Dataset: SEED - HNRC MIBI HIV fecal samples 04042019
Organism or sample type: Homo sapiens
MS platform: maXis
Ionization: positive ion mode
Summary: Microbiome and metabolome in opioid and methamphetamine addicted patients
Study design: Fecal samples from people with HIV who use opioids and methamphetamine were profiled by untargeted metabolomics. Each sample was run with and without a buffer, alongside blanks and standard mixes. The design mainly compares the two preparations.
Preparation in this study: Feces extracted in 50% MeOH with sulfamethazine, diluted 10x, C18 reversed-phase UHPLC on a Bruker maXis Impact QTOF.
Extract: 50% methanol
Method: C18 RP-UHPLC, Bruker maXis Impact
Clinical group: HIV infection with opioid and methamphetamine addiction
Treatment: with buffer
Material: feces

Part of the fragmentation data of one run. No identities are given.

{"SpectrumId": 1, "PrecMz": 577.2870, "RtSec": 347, "mass_to_charge": [142.9392, 311.1289, 312.1321, 313.1288], "intensity": [22, 100, 15, 5]}

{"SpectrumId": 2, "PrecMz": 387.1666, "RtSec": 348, "mass_to_charge": [136.9222, 138.9179, 154.9332, 172.9443, 192.8830, 225.1539, 243.1658, 305.1106, 323.1225, 341.1329], "intensity": [100, 5, 34, 10, 4, 5, 4, 25, 17, 10]}

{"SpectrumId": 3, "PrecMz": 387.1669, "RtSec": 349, "mass_to_charge": [136.9223, 138.9204, 154.9336, 172.9451, 192.8815, 225.1548, 272.8375, 305.1111, 306.1154, 323.1229, 341.1331], "intensity": [100, 5, 35, 11, 6, 4, 4, 23, 3, 17, 8]}

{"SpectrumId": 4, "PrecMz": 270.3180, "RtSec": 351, "mass_to_charge": [102.1292, 121.1001, 158.1901, 186.2238, 187.2267, 270.3178], "intensity": [5, 5, 14, 93, 8, 100]}

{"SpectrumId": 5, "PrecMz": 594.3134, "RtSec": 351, "mass_to_charge": [142.9391, 311.1295, 312.1332, 313.1296, 544.3288], "intensity": [17, 100, 11, 5, 4]}

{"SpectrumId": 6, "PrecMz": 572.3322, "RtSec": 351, "mass_to_charge": [120.9575, 142.9397, 289.1472, 290.1546, 291.1496, 307.1682, 311.1293, 522.3192, 522.8176, 523.3174, 570.2729], "intensity": [63, 23, 89, 9, 5, 5, 100, 23, 15, 8, 4]}

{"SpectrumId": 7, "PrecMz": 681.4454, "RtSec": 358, "mass_to_charge": [133.0863, 293.2214, 357.2840, 413.2704, 414.2722, 415.2875, 416.2904, 433.2948, 632.3848, 632.8865], "intensity": [3, 5, 3, 15, 5, 100, 27, 6, 5, 4]}

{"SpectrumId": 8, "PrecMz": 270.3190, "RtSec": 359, "mass_to_charge": [100.1155, 102.1292, 114.1293, 184.2067, 185.2134, 186.2230, 187.2265, 270.3192], "intensity": [1, 2, 2, 2, 1, 30, 2, 100]}

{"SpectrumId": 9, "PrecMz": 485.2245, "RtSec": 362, "mass_to_charge": [299.2623, 311.1318, 405.2664, 406.2702], "intensity": [12, 4, 100, 24]}

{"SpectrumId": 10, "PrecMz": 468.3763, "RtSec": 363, "mass_to_charge": [299.2649, 397.3156, 398.3167, 465.2886, 466.2920], "intensity": [5, 6, 3, 100, 52]}

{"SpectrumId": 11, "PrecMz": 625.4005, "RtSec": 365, "mass_to_charge": [393.9774, 477.9979, 540.0145, 558.0243, 622.0369, 623.0396, 625.4006], "intensity": [3, 5, 10, 4, 100, 25, 73]}

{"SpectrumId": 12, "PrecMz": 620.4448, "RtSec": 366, "mass_to_charge": [87.0455, 89.0606, 131.0719, 133.0874, 147.0814, 175.0977, 177.1139, 221.1403, 289.9460, 290.9329, 292.9280, 329.9643, 331.9574, 351.9663, 353.2186, 353.9598, 393.9761, 395.9741, 413.9816, 415.9796, 416.9718, 455.9932, 457.9920, 475.9998, 477.9963, 540.0140, 541.0190, 558.0242], "intensity": [8, 31, 6, 53, 4, 8, 26, 6, 6, 6, 3, 4, 9, 9, 4, 5, 20, 4, 12, 12, 4, 19, 4, 28, 38, 100, 7, 29]}

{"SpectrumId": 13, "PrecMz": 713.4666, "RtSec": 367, "mass_to_charge": [133.0885, 177.1167, 713.4664], "intensity": [1, 1, 100]}

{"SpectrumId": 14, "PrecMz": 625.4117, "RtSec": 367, "mass_to_charge": [478.0032, 540.0225, 558.0350, 622.0475, 623.0511, 625.4112], "intensity": [2, 6, 2, 46, 10, 100]}

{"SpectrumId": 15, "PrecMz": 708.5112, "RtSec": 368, "mass_to_charge": [87.0463, 89.0620, 131.0737, 133.0894, 134.0925, 147.0838, 175.1013, 177.1172, 178.1203, 219.1286, 221.1443, 233.1955, 259.2137, 265.1712, 309.1996, 625.4125, 691.4826, 692.4885, 708.5089], "intensity": [10, 36, 13, 100, 7, 4, 16, 46, 5, 7, 11, 3, 7, 5, 5, 8, 7, 3, 13]}

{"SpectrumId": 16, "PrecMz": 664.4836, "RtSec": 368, "mass_to_charge": [87.0455, 89.0621, 131.0730, 133.0894, 134.0940, 147.0848, 149.1004, 175.1010, 177.1170, 178.1211, 193.1288, 209.1221, 219.1270, 221.1443, 233.1961, 259.2146, 265.1717, 309.1982, 522.3262, 522.8281, 647.4537, 664.4821], "intensity": [9, 38, 10, 100, 5, 4, 3, 14, 45, 5, 3, 3, 3, 8, 5, 7, 5, 4, 4, 3, 7, 6]}

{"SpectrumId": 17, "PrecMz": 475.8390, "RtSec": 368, "mass_to_charge": [87.0501, 89.0657, 102.0748, 119.0938, 121.0731, 124.0901, 133.0951, 144.0866, 147.0908, 149.1064, 166.1027, 173.1075, 177.1245, 191.1203, 199.1075, 221.1541, 233.0868, 259.2241, 261.1494, 305.1785, 349.2086, 393.2374, 407.2328, 421.2505, 437.2674, 438.2706, 451.2628, 465.2783], "intensity": [11, 83, 12, 9, 9, 9, 100, 16, 71, 8, 9, 21, 41, 38, 10, 8, 8, 16, 24, 40, 41, 43, 14, 11, 49, 12, 28, 13]}

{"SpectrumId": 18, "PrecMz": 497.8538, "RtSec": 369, "mass_to_charge": [87.0500, 89.0657, 102.0744, 124.0890, 133.0950, 134.0985, 144.0866, 147.0902, 152.1302, 155.1101, 173.1080, 174.1450, 177.1243, 191.1197, 221.1540, 259.2239, 261.1502, 305.1789, 349.2081, 393.2375, 407.2326, 437.2677, 438.2720, 451.2633, 481.2972, 482.2981, 495.2920, 496.2972], "intensity": [10, 77, 10, 13, 100, 7, 13, 50, 6, 9, 13, 7, 44, 23, 10, 16, 8, 22, 30, 32, 8, 45, 11, 18, 36, 9, 31, 8]}

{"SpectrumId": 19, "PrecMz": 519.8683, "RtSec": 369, "mass_to_charge": [87.0499, 89.0658, 102.0742, 124.0890, 131.0782, 133.0949, 134.0984, 144.0872, 147.0904, 155.1101, 166.1018, 173.1081, 175.1099, 177.1246, 188.1168, 191.1201, 221.1538, 259.2237, 305.1792, 349.2089, 393.2380, 437.2670, 438.2721, 451.2636, 481.2967, 482.2998, 495.2920, 496.2956], "intensity": [11, 69, 13, 12, 6, 100, 7, 17, 39, 8, 10, 12, 6, 44, 6, 20, 12, 12, 15, 26, 28, 31, 7, 10, 42, 9, 21, 5]}

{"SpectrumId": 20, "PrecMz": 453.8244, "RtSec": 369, "mass_to_charge": [87.0499, 89.0658, 102.0741, 119.0941, 121.0733, 124.0892, 131.0794, 133.0945, 147.0904, 148.0943, 149.1041, 152.1298, 173.1083, 177.1243, 191.1202, 233.0851, 235.1505, 259.2244, 261.1488, 277.1172, 305.1786, 349.2085, 393.2381, 407.2333, 421.2512, 437.2693, 451.2617, 452.2674], "intensity": [14, 86, 13, 10, 12, 9, 9, 93, 100, 8, 8, 11, 24, 30, 45, 9, 8, 14, 17, 12, 28, 26, 34, 12, 9, 23, 24, 8]}

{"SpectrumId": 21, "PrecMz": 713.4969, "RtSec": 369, "mass_to_charge": [87.0497, 89.0656, 102.0748, 131.0785, 133.0950, 134.0977, 144.0868, 147.0903, 155.1085, 166.1012, 175.1091, 177.1243, 178.1286, 188.1162, 221.1547, 259.2230, 265.1827, 481.2972, 525.3284, 566.3771, 569.3529, 613.3844, 657.4134, 658.4208, 676.4500, 676.9503, 701.4452, 713.4963], "intensity": [2, 9, 1, 2, 19, 2, 5, 2, 1, 5, 2, 13, 1, 3, 4, 3, 2, 1, 2, 2, 3, 4, 4, 2, 3, 2, 4, 100]}

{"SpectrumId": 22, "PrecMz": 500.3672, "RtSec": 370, "mass_to_charge": [80.0611, 87.0516, 89.0669, 102.0758, 124.0905, 133.0968, 134.1001, 144.0889, 147.0926, 166.1040, 173.1107, 177.1268, 191.1229, 259.2280, 261.1528, 305.1827, 349.2135, 393.2438, 407.2401, 437.2726, 438.2782, 451.2688, 481.3033, 482.3059, 495.2999, 496.3011, 497.3286, 497.8316], "intensity": [10, 14, 91, 18, 17, 100, 10, 18, 56, 10, 18, 46, 29, 16, 13, 24, 34, 31, 10, 49, 11, 18, 46, 14, 29, 9, 25, 21]}

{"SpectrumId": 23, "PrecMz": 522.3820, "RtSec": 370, "mass_to_charge": [73.0347, 87.0514, 89.0669, 102.0758, 124.0907, 131.0803, 133.0968, 144.0892, 147.0925, 155.1120, 166.1040, 173.1106, 177.1270, 191.1232, 221.1578, 259.2267, 261.1538, 305.1830, 349.2131, 393.2441, 437.2737, 438.2756, 451.2703, 481.3035, 482.3066, 495.2998, 519.3440, 519.8468], "intensity": [7, 12, 65, 16, 12, 7, 100, 22, 38, 8, 13, 12, 41, 16, 11, 9, 7, 15, 24, 30, 35, 8, 14, 48, 12, 22, 26, 17]}

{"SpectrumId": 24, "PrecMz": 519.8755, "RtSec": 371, "mass_to_charge": [80.0612, 87.0511, 89.0669, 102.0762, 124.0908, 131.0808, 133.0970, 134.1010, 144.0890, 147.0926, 149.1081, 155.1120, 166.1039, 173.1107, 177.1270, 191.1231, 221.1568, 259.2279, 305.1831, 349.2128, 393.2440, 407.2394, 437.2736, 438.2780, 451.2702, 481.3038, 482.3078, 495.2995], "intensity": [6, 13, 75, 13, 13, 7, 100, 6, 20, 35, 5, 7, 13, 12, 49, 18, 11, 13, 13, 19, 22, 6, 28, 6, 12, 40, 9, 17]}

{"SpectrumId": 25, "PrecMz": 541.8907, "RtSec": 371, "mass_to_charge": [87.0514, 89.0669, 102.0760, 124.0911, 131.0817, 133.0969, 134.1001, 144.0888, 147.0924, 155.1117, 166.1040, 173.1111, 177.1271, 188.1186, 191.1228, 221.1568, 259.2278, 305.1837, 349.2139, 393.2439, 437.2737, 451.2686, 481.3033, 482.3072, 495.2997, 525.3344, 526.3382, 539.3307], "intensity": [10, 65, 14, 13, 7, 100, 6, 23, 26, 9, 11, 8, 46, 7, 14, 12, 12, 9, 14, 19, 21, 8, 34, 7, 13, 32, 8, 19]}

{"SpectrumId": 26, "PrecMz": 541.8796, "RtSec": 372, "mass_to_charge": [87.0496, 89.0650, 102.0738, 124.0884, 131.0775, 133.0940, 134.0971, 144.0855, 147.0898, 155.1084, 166.1002, 173.1059, 177.1228, 188.1156, 191.1192, 221.1536, 259.2229, 305.1778, 349.2060, 393.2344, 437.2654, 451.2593, 481.2921, 482.2973, 495.2877, 525.3209, 526.3256, 539.3177], "intensity": [10, 72, 12, 12, 6, 100, 7, 22, 28, 8, 15, 8, 50, 9, 12, 13, 11, 11, 20, 22, 26, 8, 36, 9, 14, 38, 9, 23]}

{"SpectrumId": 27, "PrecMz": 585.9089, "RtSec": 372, "mass_to_charge": [87.0493, 89.0652, 102.0736, 124.0885, 133.0939, 134.0975, 144.0855, 147.0900, 155.1081, 166.1006, 177.1232, 188.1147, 191.1186, 210.1296, 221.1523, 259.2225, 349.2069, 393.2352, 437.2639, 481.2933, 495.2888, 525.3226, 526.3263, 539.3186, 544.3560, 569.3511, 570.3525, 583.3484], "intensity": [10, 50, 11, 9, 100, 7, 25, 16, 8, 20, 49, 11, 10, 7, 17, 10, 10, 12, 19, 19, 8, 25, 7, 11, 7, 28, 8, 11]}

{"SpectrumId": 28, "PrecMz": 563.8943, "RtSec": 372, "mass_to_charge": [87.0489, 89.0650, 102.0734, 124.0883, 133.0940, 134.0979, 144.0855, 147.0894, 155.1085, 166.1003, 173.1063, 177.1230, 188.1146, 191.1195, 221.1519, 259.2227, 294.2230, 305.1770, 349.2058, 393.2349, 437.2642, 451.2596, 481.2936, 482.2977, 495.2886, 525.3221, 526.3262, 539.3190], "intensity": [7, 52, 10, 10, 100, 9, 23, 17, 9, 15, 8, 48, 13, 8, 12, 10, 35, 7, 13, 16, 18, 6, 30, 6, 8, 34, 6, 16]}

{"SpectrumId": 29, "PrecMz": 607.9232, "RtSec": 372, "mass_to_charge": [87.0491, 89.0651, 102.0735, 124.0881, 131.0791, 133.0939, 144.0855, 147.0889, 155.1084, 166.1002, 177.1228, 188.1151, 191.1187, 221.1522, 232.1437, 259.2214, 316.2063, 393.2370, 437.2646, 481.2950, 495.2899, 525.3218, 526.3269, 539.3191, 566.3765, 566.8740, 569.3531, 583.3456], "intensity": [11, 55, 14, 11, 7, 100, 33, 18, 10, 21, 54, 12, 8, 21, 7, 8, 18, 13, 16, 24, 8, 28, 10, 9, 11, 7, 30, 11]}

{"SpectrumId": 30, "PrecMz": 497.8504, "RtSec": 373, "mass_to_charge": [87.0485, 89.0653, 121.0709, 124.0870, 133.0943, 144.0858, 147.0898, 166.0994, 173.1074, 177.1237, 191.1193, 199.1092, 221.1518, 233.0851, 243.1347, 259.2215, 261.1486, 305.1789, 349.2069, 393.2356, 407.2327, 437.2652, 438.2641, 451.2609, 481.2935, 482.2955, 495.2866, 496.2905], "intensity": [10, 65, 8, 9, 100, 22, 40, 9, 7, 40, 12, 10, 11, 7, 7, 13, 11, 20, 26, 25, 7, 38, 9, 16, 46, 14, 18, 9]}

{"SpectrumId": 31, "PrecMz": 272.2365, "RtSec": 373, "mass_to_charge": [67.0579, 71.0890, 81.0738, 85.1056, 90.0594, 91.0622, 95.0904, 109.1066], "intensity": [4, 5, 8, 6, 100, 3, 25, 12]}

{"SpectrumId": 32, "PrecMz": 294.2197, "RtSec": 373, "mass_to_charge": [112.0420, 128.0092, 141.0767, 142.0796, 223.1473, 224.1537, 226.2669, 235.0705, 241.1637, 242.1602, 266.1953, 267.1952, 276.2092, 284.2041, 285.2065, 294.2207], "intensity": [17, 4, 25, 4, 4, 4, 8, 3, 5, 4, 17, 10, 7, 16, 6, 100]}

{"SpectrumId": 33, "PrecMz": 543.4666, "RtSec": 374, "mass_to_charge": [90.0593, 91.0623, 95.0902, 109.1067, 183.1838, 272.2365, 273.2400], "intensity": [82, 3, 3, 3, 13, 100, 18]}

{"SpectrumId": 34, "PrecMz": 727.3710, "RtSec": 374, "mass_to_charge": [89.0641, 121.0699, 133.0927, 165.0995, 177.1217, 233.2020, 277.2314, 278.2332, 607.4171, 625.4248, 626.4321, 627.4327, 628.4396, 647.4713, 727.3698], "intensity": [1, 1, 3, 1, 1, 2, 3, 1, 1, 2, 1, 3, 1, 1, 100]}

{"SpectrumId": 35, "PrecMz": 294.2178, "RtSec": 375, "mass_to_charge": [93.0740, 112.0409, 141.0754, 142.0806, 217.0599, 223.1436, 223.1731, 259.1754, 266.1867, 267.2005, 270.1837, 284.2065, 285.2053, 294.2169], "intensity": [3, 23, 18, 2, 2, 3, 3, 2, 12, 4, 3, 4, 7, 100]}

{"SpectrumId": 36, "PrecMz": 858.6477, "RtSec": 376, "mass_to_charge": [316.1975, 317.2009, 758.5025], "intensity": [100, 16, 6]}

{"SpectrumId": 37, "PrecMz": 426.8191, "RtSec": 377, "mass_to_charge": [90.0579, 109.1054, 183.1785, 223.1441, 239.1408, 241.1573, 242.1607, 243.1724, 259.1672, 266.1888, 267.1926, 272.2303, 282.1845, 284.2004, 285.2042, 302.2118, 303.2136, 310.1799, 311.1837, 314.1720, 328.1913, 329.1945, 337.2337, 346.1982, 399.2288], "intensity": [32, 3, 3, 18, 5, 10, 4, 4, 11, 85, 15, 7, 4, 72, 8, 32, 4, 100, 17, 4, 69, 8, 3, 6, 8]}

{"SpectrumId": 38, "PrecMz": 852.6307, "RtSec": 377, "mass_to_charge": [133.0908, 177.1180, 277.2264, 310.1808, 311.1378, 316.1977, 328.1921, 399.2331, 537.4160, 581.4053, 582.4080, 583.4108, 735.5176, 752.5438, 753.5450, 757.4991, 758.5022, 759.5054], "intensity": [5, 3, 4, 14, 9, 100, 12, 7, 4, 66, 23, 4, 4, 20, 10, 100, 41, 7]}

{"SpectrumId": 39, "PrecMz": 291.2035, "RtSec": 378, "mass_to_charge": [81.9991, 85.1032, 90.0583, 95.0909, 97.9941, 109.9929, 112.0398, 141.0739, 142.9911, 146.0202, 221.1317, 223.1430, 225.1597, 235.0667, 241.1551, 243.1716, 254.2207, 259.1666, 260.1698, 264.1736, 266.1868, 267.1891, 270.1724, 282.1832, 284.1966, 285.2039], "intensity": [22, 9, 6, 7, 8, 10, 13, 36, 6, 10, 5, 44, 9, 6, 31, 12, 6, 16, 8, 17, 100, 28, 7, 14, 72, 9]}

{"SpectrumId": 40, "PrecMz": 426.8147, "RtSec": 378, "mass_to_charge": [90.0573, 91.0599, 109.1023, 136.9250, 183.1795, 223.1450, 225.1579, 241.1526, 254.2212, 257.1459, 259.1637, 264.1694, 266.1856, 267.1907, 270.1888, 272.2280, 284.1972, 285.2011, 302.2083, 303.2147, 310.1770, 311.1812, 320.2181, 328.1887, 329.1901, 346.1951, 355.2356, 399.2287], "intensity": [41, 4, 5, 5, 8, 15, 6, 13, 4, 4, 6, 4, 100, 24, 4, 14, 92, 16, 40, 7, 88, 16, 5, 76, 17, 6, 4, 8]}

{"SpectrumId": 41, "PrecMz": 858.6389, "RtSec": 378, "mass_to_charge": [316.1947, 317.1981, 757.4913, 758.4949, 759.4983], "intensity": [100, 16, 3, 9, 3]}

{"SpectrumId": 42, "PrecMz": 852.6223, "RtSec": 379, "mass_to_charge": [133.0887, 277.2243, 310.1773, 311.1349, 312.1389, 316.1942, 328.1891, 399.2286, 537.4069, 581.3994, 582.4012, 583.4002, 752.5358, 753.5397, 757.4910, 758.4958, 759.4985], "intensity": [4, 3, 11, 20, 3, 61, 10, 5, 4, 55, 20, 4, 12, 7, 100, 40, 7]}

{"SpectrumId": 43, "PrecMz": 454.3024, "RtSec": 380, "mass_to_charge": [70.0661, 89.0608, 109.1031, 121.0673, 125.1346, 133.0887, 282.2847, 313.2791, 314.2846, 316.1930], "intensity": [5, 5, 5, 6, 5, 5, 22, 100, 22, 17]}

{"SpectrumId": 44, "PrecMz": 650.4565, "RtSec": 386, "mass_to_charge": [89.0609, 121.0649, 131.0715, 133.0877, 134.0899, 147.0819, 148.0837, 149.0971, 165.0928, 173.0247, 175.1000, 177.1133, 207.0102, 209.1195, 211.1353, 219.1770, 220.1796, 221.1393, 233.1891, 263.2027, 264.2064, 277.2225, 307.2282, 311.1304, 356.8506, 535.3167, 633.4274, 650.4562], "intensity": [34, 11, 7, 100, 8, 22, 7, 8, 24, 8, 6, 28, 13, 10, 6, 52, 15, 14, 6, 74, 18, 6, 9, 7, 6, 6, 25, 27]}

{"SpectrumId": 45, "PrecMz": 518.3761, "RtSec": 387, "mass_to_charge": [89.0608, 121.0651, 122.0694, 133.0874, 147.0812, 159.1160, 163.1154, 165.0940, 166.0948, 177.1137, 219.1757, 220.1806, 263.2055, 264.2072, 287.1501, 307.2263, 315.1846, 403.2413, 501.3525, 502.3517, 515.8063], "intensity": [38, 43, 14, 66, 57, 10, 13, 30, 10, 13, 100, 16, 79, 13, 10, 19, 10, 29, 22, 10, 13]}

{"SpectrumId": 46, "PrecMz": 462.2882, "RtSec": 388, "mass_to_charge": [212.0891, 256.1176, 351.1467, 447.2807, 462.2885], "intensity": [4, 5, 5, 16, 100]}

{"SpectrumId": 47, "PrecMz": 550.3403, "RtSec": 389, "mass_to_charge": [128.9533, 133.0859, 165.0926, 285.1332, 494.0132, 500.2953, 535.3295, 550.3436], "intensity": [3, 4, 3, 4, 3, 4, 7, 100]}

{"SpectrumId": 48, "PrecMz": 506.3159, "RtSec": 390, "mass_to_charge": [176.9944, 189.0936, 195.0050, 313.2705, 456.2688, 491.3081, 506.3157], "intensity": [5, 4, 37, 10, 7, 8, 100]}

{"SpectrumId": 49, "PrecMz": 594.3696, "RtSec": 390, "mass_to_charge": [188.1083, 233.1895, 311.1252, 411.1651, 579.3737, 594.3702], "intensity": [6, 9, 6, 5, 6, 100]}

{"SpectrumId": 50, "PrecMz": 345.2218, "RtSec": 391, "mass_to_charge": [95.0886, 119.0912, 123.0490, 147.0876, 161.0650, 161.1024, 165.0969, 187.0838, 189.0971, 193.1303, 194.1336, 201.0603, 207.1471, 217.1300, 228.1237, 229.1311, 231.1479, 233.1647, 243.1478, 257.1277, 257.1644, 271.1424, 271.2159, 299.2133, 300.2155, 327.2069, 328.2126, 345.2208], "intensity": [10, 18, 14, 10, 11, 10, 14, 33, 9, 90, 11, 9, 14, 20, 10, 22, 26, 8, 12, 9, 29, 12, 10, 100, 28, 49, 17, 24]}

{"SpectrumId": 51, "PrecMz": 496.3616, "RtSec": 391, "mass_to_charge": [89.0635, 104.1104, 121.0699, 122.0725, 125.0034, 133.0912, 144.0822, 147.0862, 165.0981, 166.0978, 177.1201, 184.0813, 185.0853, 221.1492, 233.2012, 234.2035, 277.2282, 278.2302, 313.2856, 331.1887, 363.1923, 407.2226, 451.2506, 478.3517, 493.3350, 494.3369, 496.3610], "intensity": [15, 20, 20, 4, 7, 21, 7, 7, 14, 5, 13, 100, 4, 5, 21, 4, 10, 3, 5, 3, 6, 11, 14, 4, 33, 21, 16]}
